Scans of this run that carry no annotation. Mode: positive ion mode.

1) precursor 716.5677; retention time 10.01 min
peak_mz,Relative
161.131,7
184.076,7
319.186,100
320.184,17
331.259,12
347.223,6
348.214,76
349.205,26
369.344,14
716.559,39

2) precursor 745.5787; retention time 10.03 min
peak_mz,Relative
200.954,14
349.195,52
361.237,12
363.215,11
374.226,12
377.226,100
378.230,27
743.557,18
743.605,11
745.573,84

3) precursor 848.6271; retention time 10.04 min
peak_mz,Relative
226.950,12
476.298,19
478.316,9
480.276,55
481.277,13
844.665,11
845.646,20
846.595,9
846.646,18
848.622,100

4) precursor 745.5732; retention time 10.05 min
peak_mz,Relative
200.946,14
342.202,16
349.197,94
350.198,15
361.227,12
363.211,12
377.229,94
378.230,28
743.567,17
745.576,100

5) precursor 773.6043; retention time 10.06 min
peak_mz,Relative
226.950,38
387.252,10
391.243,100
392.248,31
403.243,45
405.259,18
407.241,34
770.601,16
771.593,80
773.604,95

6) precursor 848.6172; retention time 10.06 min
peak_mz,Relative
369.340,8
476.292,14
477.308,11
480.261,61
481.274,22
482.266,9
844.621,13
845.646,25
846.642,20
848.617,100

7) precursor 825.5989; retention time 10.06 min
peak_mz,Relative
200.944,12
226.953,22
369.349,23
389.262,68
390.271,27
756.578,11
757.609,100
758.605,49
759.605,30
760.607,13

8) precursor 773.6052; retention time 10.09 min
peak_mz,Relative
226.952,36
391.244,100
392.244,30
403.245,31
404.245,18
405.259,20
407.240,52
408.239,12
771.588,73
773.599,84

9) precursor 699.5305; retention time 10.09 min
peak_mz,Relative
158.964,10
226.918,6
226.951,41
317.034,5
317.096,4
317.169,100
318.178,22
318.199,23
319.180,6
699.527,49

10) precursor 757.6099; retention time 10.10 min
peak_mz,Relative
359.218,4
371.253,4
377.229,3
387.252,6
388.245,8
389.264,100
390.269,24
391.247,15
755.599,4
757.609,80

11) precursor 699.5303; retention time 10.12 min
peak_mz,Relative
158.963,5
226.953,53
273.250,3
294.926,5
300.198,4
317.171,100
318.195,33
319.178,6
696.527,5
699.523,39

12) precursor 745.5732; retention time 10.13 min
peak_mz,Relative
200.950,4
349.196,100
350.201,19
361.232,3
363.213,5
377.228,66
378.229,14
742.576,4
743.577,4
745.574,80

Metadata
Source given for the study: animalia
Mass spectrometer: maXis
Preparation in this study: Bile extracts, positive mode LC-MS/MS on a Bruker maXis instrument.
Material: bile
Method: positive mode LC-MS/MS, maXis
Title: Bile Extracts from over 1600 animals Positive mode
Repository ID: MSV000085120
